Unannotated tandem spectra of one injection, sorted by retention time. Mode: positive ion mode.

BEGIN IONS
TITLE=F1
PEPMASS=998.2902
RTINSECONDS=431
207.034 5
221.081 9
223.064 13
266.998 15
281.051 55
295.106 6
297.083 12
341.019 59
355.070 186
371.100 198
415.040 12
429.088 157
445.120 135
503.107 79
519.137 27
593.164 5
725.153 5
741.195 6
963.253 121
998.287 999
END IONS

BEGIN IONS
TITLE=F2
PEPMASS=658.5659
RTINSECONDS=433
119.085 17
121.101 15
131.085 14
133.102 22
161.132 16
171.117 19
175.147 18
185.133 20
187.148 15
189.163 21
199.148 16
201.164 21
203.179 66
245.226 23
259.240 17
263.237 21
267.211 21
269.226 126
285.223 36
287.237 183
335.259 14
337.274 999
339.289 225
359.259 40
361.274 174
549.469 28
623.504 999
641.515 810
END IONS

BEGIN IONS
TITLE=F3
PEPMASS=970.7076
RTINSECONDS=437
262.250 79
264.268 109
282.281 16
598.594 30
610.596 150
628.601 986
646.609 154
646.640 31
782.595 12
782.625 14
786.583 39
786.613 21
790.660 52
812.609 36
813.621 11
910.583 30
910.599 19
952.706 959
953.563 16
970.715 999
END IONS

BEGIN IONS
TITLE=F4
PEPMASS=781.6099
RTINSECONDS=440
184.074 8
598.552 114
640.572 13
722.545 211
781.616 999
END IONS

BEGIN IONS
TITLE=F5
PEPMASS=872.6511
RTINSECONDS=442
184.071 151
185.076 12
219.176 11
771.604 15
785.652 90
813.618 75
814.619 588
872.653 999
END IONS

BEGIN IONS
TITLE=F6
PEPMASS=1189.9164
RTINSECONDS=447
184.074 78
748.557 40
759.630 62
760.632 54
762.605 64
763.601 24
781.618 58
782.625 45
784.581 117
785.590 23
785.653 231
786.600 32
786.653 131
787.661 31
796.619 55
797.621 24
807.636 216
808.636 139
809.622 62
810.598 31
811.668 116
812.633 26
812.673 48
819.603 19
833.648 196
834.604 19
834.653 58
1189.914 999
END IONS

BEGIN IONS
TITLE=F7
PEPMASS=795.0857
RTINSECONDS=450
124.999 25
184.072 648
185.076 54
492.343 90
493.358 41
504.341 21
506.355 17
507.353 23
589.550 45
590.564 42
605.544 20
611.512 20
612.558 41
652.953 44
653.549 52
700.273 16
735.524 197
736.519 50
736.544 87
762.580 55
762.603 32
763.588 23
784.567 84
786.604 86
786.642 31
788.629 65
792.766 23
795.085 999
END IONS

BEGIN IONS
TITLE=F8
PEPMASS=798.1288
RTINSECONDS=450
125.002 25
146.984 22
184.073 999
185.076 110
186.078 29
601.520 26
624.572 62
627.538 47
650.588 33
725.523 19
726.499 21
748.548 81
748.575 36
751.521 91
752.510 20
762.597 221
774.577 22
783.566 19
784.583 298
785.584 90
785.650 399
786.609 36
786.653 41
787.602 19
787.664 22
788.615 869
789.620 585
790.624 329
END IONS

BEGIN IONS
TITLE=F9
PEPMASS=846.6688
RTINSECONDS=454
184.073 122
788.615 999
END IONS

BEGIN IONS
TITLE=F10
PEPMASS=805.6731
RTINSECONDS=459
143.154 11
184.073 194
622.484 11
643.636 11
746.470 14
746.600 7
747.613 24
776.106 6
788.622 25
789.624 15
795.621 7
796.636 8
799.674 16
800.662 11
805.677 999
END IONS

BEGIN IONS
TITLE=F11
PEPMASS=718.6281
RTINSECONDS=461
83.086 10
100.113 197
184.074 118
319.189 10
320.192 6
320.201 9
369.349 7
376.209 5
577.508 14
657.469 6
658.477 41
658.507 8
716.269 5
718.629 999
END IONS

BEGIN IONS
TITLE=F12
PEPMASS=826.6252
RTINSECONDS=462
184.073 704
185.077 76
264.268 115
616.600 75
628.603 294
630.617 53
646.613 320
664.624 48
767.497 51
768.593 28
808.664 999
END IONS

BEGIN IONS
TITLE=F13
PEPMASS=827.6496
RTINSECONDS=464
184.073 402
185.076 89
186.078 38
264.269 70
265.272 40
617.601 46
628.602 46
629.606 261
631.628 33
646.614 48
647.619 305
665.622 44
768.502 41
768.582 37
769.591 17
784.529 46
809.669 999
821.649 50
825.034 19
END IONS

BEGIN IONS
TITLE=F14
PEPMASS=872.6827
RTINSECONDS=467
184.073 148
785.589 17
799.666 22
813.570 19
814.630 999
END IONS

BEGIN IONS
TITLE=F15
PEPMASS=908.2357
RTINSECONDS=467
223.064 16
267.001 20
281.050 41
297.084 23
341.018 55
355.070 187
371.101 206
415.044 5
429.087 91
445.118 129
503.102 6
519.138 10
521.114 11
821.673 5
849.641 7
849.676 7
850.654 9
908.236 999
END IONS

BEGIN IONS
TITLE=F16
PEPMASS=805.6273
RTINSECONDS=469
143.155 230
184.073 999
185.075 127
385.273 146
386.281 268
420.324 89
421.327 146
622.495 370
622.612 273
638.580 102
639.586 69
664.578 121
746.481 301
746.603 565
747.607 682
752.561 69
762.568 193
763.571 92
770.659 76
787.638 72
788.618 387
789.595 77
789.628 266
789.678 119
799.669 261
800.668 418
801.676 139
803.067 68
END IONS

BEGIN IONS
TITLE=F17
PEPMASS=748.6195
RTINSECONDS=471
184.073 156
607.566 469
748.612 999
END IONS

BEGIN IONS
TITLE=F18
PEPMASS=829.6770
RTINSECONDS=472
184.073 165
185.082 7
482.244 6
649.618 19
667.638 22
769.492 8
771.602 21
777.600 11
778.568 6
786.563 8
811.680 33
821.646 14
822.639 14
822.674 6
823.648 7
829.673 999
END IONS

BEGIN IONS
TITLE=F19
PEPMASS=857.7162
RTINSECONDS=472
184.074 157
385.269 23
770.596 10
792.572 12
798.639 44
799.661 999
813.672 32
813.696 14
840.617 15
857.709 142
END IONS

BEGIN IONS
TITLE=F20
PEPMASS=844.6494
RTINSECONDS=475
184.072 137
661.554 12
784.099 15
784.582 14
785.545 55
786.599 999
786.689 15
END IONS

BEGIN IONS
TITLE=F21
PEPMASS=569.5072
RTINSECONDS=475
239.237 33
313.280 160
551.501 999
551.543 17
552.544 67
END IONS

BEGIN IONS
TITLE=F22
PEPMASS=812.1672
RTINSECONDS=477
184.073 999
185.077 56
264.271 28
626.586 89
627.521 22
627.581 85
628.598 29
629.591 19
631.616 22
652.601 102
653.609 55
717.202 23
750.577 163
751.580 143
752.579 80
753.581 72
776.589 162
777.595 102
777.624 62
786.593 23
787.669 476
788.673 532
793.674 43
794.680 37
809.649 767
810.014 21
810.653 689
812.162 449
END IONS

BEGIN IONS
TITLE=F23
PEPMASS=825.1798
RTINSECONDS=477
124.997 47
146.979 31
184.073 999
185.076 93
612.614 37
630.607 27
652.604 114
653.582 35
653.604 84
766.551 53
776.589 367
777.574 45
777.602 166
809.661 36
810.645 43
813.681 948
814.625 46
814.689 878
815.657 43
815.687 70
819.657 54
820.165 24
825.175 246
END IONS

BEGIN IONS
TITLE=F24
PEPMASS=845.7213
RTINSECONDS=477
184.073 172
787.593 26
787.667 999
845.721 183
END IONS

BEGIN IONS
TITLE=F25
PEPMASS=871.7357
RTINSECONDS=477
184.073 170
795.668 11
811.648 12
812.566 18
813.612 22
813.684 999
871.735 169
END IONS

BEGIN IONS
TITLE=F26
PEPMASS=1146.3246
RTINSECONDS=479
221.084 8
223.063 5
266.998 12
281.050 34
295.100 6
297.084 7
341.016 37
355.069 135
371.100 124
415.038 7
429.088 113
445.119 97
503.106 38
519.140 18
577.124 13
651.142 7
835.665 6
889.236 5
1095.253 9
1111.285 114
1146.323 999
END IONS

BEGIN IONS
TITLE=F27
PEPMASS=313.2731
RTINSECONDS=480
57.071 20
65.041 10
71.087 18
81.070 16
91.056 556
121.026 46
149.024 809
170.075 23
205.087 313
212.137 87
239.066 46
271.152 39
295.229 31
296.184 51
296.225 31
313.276 999
END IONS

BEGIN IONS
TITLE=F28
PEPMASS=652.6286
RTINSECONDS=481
59.064 31
161.133 10
245.224 13
263.230 9
283.267 8
297.278 80
311.293 70
337.278 8
339.295 8
353.271 26
355.284 273
379.284 156
381.301 9
407.311 73
409.341 11
435.342 37
519.437 52
547.469 78
575.498 100
575.542 14
576.577 15
603.521 20
617.547 157
634.590 14
634.620 32
635.515 14
635.547 15
652.624 999
END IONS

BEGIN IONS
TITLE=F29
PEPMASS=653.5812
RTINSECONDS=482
59.063 124
263.234 6
297.280 23
298.277 15
298.288 6
311.296 13
312.299 13
337.269 16
338.266 6
353.296 6
355.285 31
356.285 55
356.327 11
379.279 24
380.286 62
407.306 18
407.332 6
408.327 13
436.338 20
492.423 15
548.475 15
576.499 30
617.596 9
618.550 74
618.577 22
635.630 32
653.580 999
END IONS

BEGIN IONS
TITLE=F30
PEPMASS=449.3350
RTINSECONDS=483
59.064 778
366.221 51
419.787 18
419.813 18
428.833 74
449.336 999
END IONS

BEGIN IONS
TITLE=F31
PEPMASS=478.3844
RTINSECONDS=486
59.061 18
88.076 30
88.113 999
147.114 28
417.315 36
418.331 46
426.316 54
478.388 523
END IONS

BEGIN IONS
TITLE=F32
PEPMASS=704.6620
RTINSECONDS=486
59.063 90
125.000 6
184.071 187
185.077 38
262.249 9
262.269 6
318.221 13
335.217 7
369.350 65
370.357 29
430.377 8
519.284 13
628.584 36
628.609 9
704.666 999
END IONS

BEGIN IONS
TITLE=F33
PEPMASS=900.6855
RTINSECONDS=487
184.072 116
813.610 6
813.678 156
865.675 5
900.680 999
END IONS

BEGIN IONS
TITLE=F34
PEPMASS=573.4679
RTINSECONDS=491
59.064 189
175.144 50
369.356 55
370.356 178
573.464 999
END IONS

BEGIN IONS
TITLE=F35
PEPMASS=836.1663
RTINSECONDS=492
184.071 127
613.618 67
652.596 889
653.510 61
653.592 391
776.590 999
777.593 935
823.668 90
824.670 147
834.022 61
836.157 341
END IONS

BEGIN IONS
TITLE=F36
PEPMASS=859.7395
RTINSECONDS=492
184.073 182
800.643 10
801.681 999
END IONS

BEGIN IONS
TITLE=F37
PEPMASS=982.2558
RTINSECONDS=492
207.032 6
223.061 13
266.998 24
281.050 42
297.083 16
341.018 35
355.070 150
371.101 159
415.040 9
429.086 79
445.119 111
503.097 13
503.112 6
519.109 8
519.140 18
823.647 6
922.632 14
965.750 7
982.254 999
END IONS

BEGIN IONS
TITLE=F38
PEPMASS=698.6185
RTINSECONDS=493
59.068 10
88.116 28
135.116 18
147.116 12
161.129 26
175.147 11
203.178 20
243.213 13
257.223 12
259.248 9
277.211 12
277.222 15
287.272 14
295.226 95
311.295 97
312.297 12
313.307 14
367.346 9
369.352 651
370.355 32
371.360 53
581.554 19
582.231 9
583.553 25
639.174 10
663.569 153
680.579 25
698.614 999
END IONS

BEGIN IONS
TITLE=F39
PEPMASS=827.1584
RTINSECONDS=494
125.000 11
184.073 675
185.076 20
601.619 7
612.602 11
613.604 14
619.618 10
630.603 11
631.619 17
643.612 29
644.626 7
767.518 10
767.604 27
768.620 10
797.615 45
801.674 10
809.693 31
814.671 10
823.642 17
824.692 7
825.093 8
827.156 999
END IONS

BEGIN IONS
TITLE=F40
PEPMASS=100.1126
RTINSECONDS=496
53.046 33
55.058 901
55.080 28
58.069 46
59.065 46
83.088 609
83.109 34
100.115 999
END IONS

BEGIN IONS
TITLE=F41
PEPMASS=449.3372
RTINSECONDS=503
59.063 669
419.308 24
420.314 27
428.805 27
428.840 21
449.340 999
END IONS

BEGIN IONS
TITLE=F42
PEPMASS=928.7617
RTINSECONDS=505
184.074 13
491.370 34
531.398 27
531.418 20
573.471 12
589.471 21
599.504 99
601.510 47
603.537 16
611.464 48
613.482 85
629.473 16
630.484 31
631.485 41
632.488 16
637.485 13
753.605 14
771.608 35
771.632 14
779.632 14
793.629 18
809.624 13
841.723 16
875.715 66
893.713 158
911.732 28
911.766 17
928.753 999
END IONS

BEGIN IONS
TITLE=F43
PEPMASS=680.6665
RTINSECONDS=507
59.063 148
263.235 17
264.267 9
369.354 22
379.280 9
381.300 147
383.315 162
407.315 115
409.331 38
435.348 54
437.368 8
463.375 38
491.405 11
493.418 8
495.278 12
519.441 34
547.468 44
551.327 24
575.501 104
586.584 10
603.532 50
604.595 36
607.393 45
645.576 11
662.643 25
663.452 137
663.561 10
680.665 999
END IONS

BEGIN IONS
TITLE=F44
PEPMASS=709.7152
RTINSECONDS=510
59.064 42
88.114 244
236.235 97
254.247 22
264.266 39
604.598 261
622.596 51
622.624 21
692.628 18
709.718 999
END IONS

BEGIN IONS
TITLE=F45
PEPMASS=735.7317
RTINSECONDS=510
59.064 66
88.114 213
184.073 290
185.079 113
264.263 32
282.278 66
339.283 49
339.299 18
497.361 15
630.609 314
636.630 66
648.623 34
675.580 86
675.602 17
718.541 121
735.738 999
END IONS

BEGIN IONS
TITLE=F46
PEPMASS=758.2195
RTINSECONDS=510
147.066 17
184.073 61
207.032 11
221.085 27
266.997 7
281.052 161
295.107 9
326.971 10
341.019 68
355.071 53
415.041 42
429.088 90
474.997 5
503.109 126
758.222 999
END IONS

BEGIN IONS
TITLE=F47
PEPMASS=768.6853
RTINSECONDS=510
88.078 16
88.114 207
184.073 240
282.278 19
361.280 19
369.364 41
563.506 16
579.543 11
579.560 16
627.529 37
627.558 17
686.583 12
709.527 54
738.612 18
768.683 999
END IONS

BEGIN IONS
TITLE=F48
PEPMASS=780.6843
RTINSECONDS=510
100.113 84
146.982 31
184.074 89
369.343 15
467.403 17
474.334 14
479.382 14
507.398 29
535.441 15
563.461 30
575.505 39
577.508 12
597.484 182
639.594 22
656.626 19
720.577 33
721.479 224
745.615 55
763.633 30
763.700 21
780.679 999
END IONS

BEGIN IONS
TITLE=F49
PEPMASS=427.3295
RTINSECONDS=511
79.055 7
86.102 7
107.089 8
118.922 45
162.946 87
165.099 14
184.072 9
185.120 37
222.023 50
264.268 113
286.197 9
308.215 14
308.226 9
376.384 5
406.331 22
418.320 270
418.359 17
427.329 999
END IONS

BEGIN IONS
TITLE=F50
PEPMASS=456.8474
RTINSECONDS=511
162.947 198
184.065 49
184.073 16
222.021 36
264.268 207
293.147 21
418.315 111
418.330 25
426.825 220
427.328 999
427.831 213
436.311 202
456.845 259
END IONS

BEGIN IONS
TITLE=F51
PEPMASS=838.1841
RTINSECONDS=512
654.614 599
655.618 451
778.607 999
779.610 853
838.180 292
END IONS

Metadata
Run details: run type: pooled QC; method: positive mode
Title: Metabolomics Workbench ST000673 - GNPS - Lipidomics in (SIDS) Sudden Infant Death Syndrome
